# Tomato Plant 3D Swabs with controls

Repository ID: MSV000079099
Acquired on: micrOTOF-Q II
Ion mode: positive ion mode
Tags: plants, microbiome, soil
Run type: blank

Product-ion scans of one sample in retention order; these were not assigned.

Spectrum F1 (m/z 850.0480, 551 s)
807.999 [100]
809.007 [18]
675.981 [16]
655.963 [11]
543.961 [9]
348.973 [8]
584.000 [7]
563.967 [7]
319.929 [6]
359.942 [6]
692.326 [5]
299.933 [5]
643.181 [4]
810.014 [4]
523.961 [4]
317.932 [4]
451.952 [4]

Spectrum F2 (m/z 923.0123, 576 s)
923.009 [100]
789.987 [85]
677.974 [77]
565.959 [41]
321.930 [24]
453.946 [17]
790.989 [14]
433.940 [13]
545.954 [13]
657.969 [12]
454.932 [11]
319.934 [11]
678.971 [10]
341.937 [10]
339.937 [9]
431.940 [9]
566.949 [9]
411.941 [8]
543.963 [8]
451.951 [7]
675.978 [7]
247.929 [6]
563.968 [6]
250.914 [6]
342.920 [6]
413.933 [5]
256.969 [5]
769.988 [4]

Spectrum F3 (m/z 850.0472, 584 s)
807.995 [100]
809.003 [36]
675.964 [17]
339.934 [9]
563.960 [8]
676.996 [7]
583.976 [7]
695.969 [7]
543.962 [6]
482.021 [5]
655.988 [4]
809.990 [4]
359.946 [4]
471.940 [4]
693.965 [4]
434.930 [4]
790.958 [4]
544.955 [3]

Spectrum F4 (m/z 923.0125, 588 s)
923.003 [100]
789.984 [71]
677.970 [71]
565.951 [33]
321.928 [27]
453.943 [21]
790.982 [14]
341.932 [13]
433.939 [13]
319.932 [11]
657.961 [11]
451.945 [10]
545.949 [9]
566.954 [8]
543.956 [8]
675.981 [7]
454.934 [7]
563.961 [6]
342.917 [6]
431.940 [6]
678.973 [6]
247.931 [5]
250.910 [5]
249.923 [5]
299.928 [5]
769.973 [5]
339.943 [4]
411.940 [4]

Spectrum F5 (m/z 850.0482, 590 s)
808.001 [100]
809.002 [24]
675.978 [17]
809.998 [11]
175.987 [8]
355.949 [8]
627.961 [7]
660.037 [6]
790.039 [6]
523.947 [6]
543.965 [6]
339.915 [5]
340.930 [5]
695.962 [5]
391.912 [5]
635.959 [4]
563.969 [4]
676.968 [4]
337.935 [4]
480.011 [4]

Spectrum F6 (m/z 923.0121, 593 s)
789.982 [100]
923.007 [97]
677.974 [67]
565.958 [43]
321.928 [42]
545.951 [21]
433.940 [20]
453.948 [18]
790.986 [14]
657.970 [14]
319.931 [13]
341.934 [13]
543.956 [12]
678.969 [11]
655.966 [10]
250.910 [10]
563.966 [9]
451.952 [9]
675.973 [8]
566.956 [7]
808.000 [6]
454.935 [6]
249.931 [5]
431.943 [5]
342.922 [5]
339.936 [5]
238.957 [5]
432.924 [5]

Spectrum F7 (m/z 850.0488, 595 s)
807.994 [100]
675.979 [23]
808.992 [19]
563.956 [15]
250.905 [14]
319.926 [12]
543.958 [10]
339.933 [9]
482.991 [9]
299.929 [7]
247.925 [6]
655.992 [6]
635.978 [6]
809.994 [5]

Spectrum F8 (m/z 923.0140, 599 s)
789.990 [100]
923.012 [97]
677.976 [61]
565.962 [39]
453.950 [19]
790.995 [19]
433.939 [19]
321.930 [18]
657.971 [13]
545.953 [12]
678.971 [12]
563.966 [11]
543.963 [11]
451.956 [10]
319.935 [9]
431.946 [9]
454.934 [9]
342.919 [9]
566.957 [9]
250.914 [9]
411.942 [8]
339.939 [6]
341.941 [6]
807.991 [6]
769.987 [5]
299.928 [5]
247.936 [4]
675.983 [4]

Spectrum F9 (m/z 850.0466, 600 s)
808.001 [100]
808.996 [24]
675.981 [23]
563.961 [20]
451.954 [11]
543.959 [9]
655.970 [9]
431.952 [7]
755.670 [7]
583.979 [7]
471.945 [6]
635.960 [4]
694.007 [4]
254.977 [4]
432.939 [4]
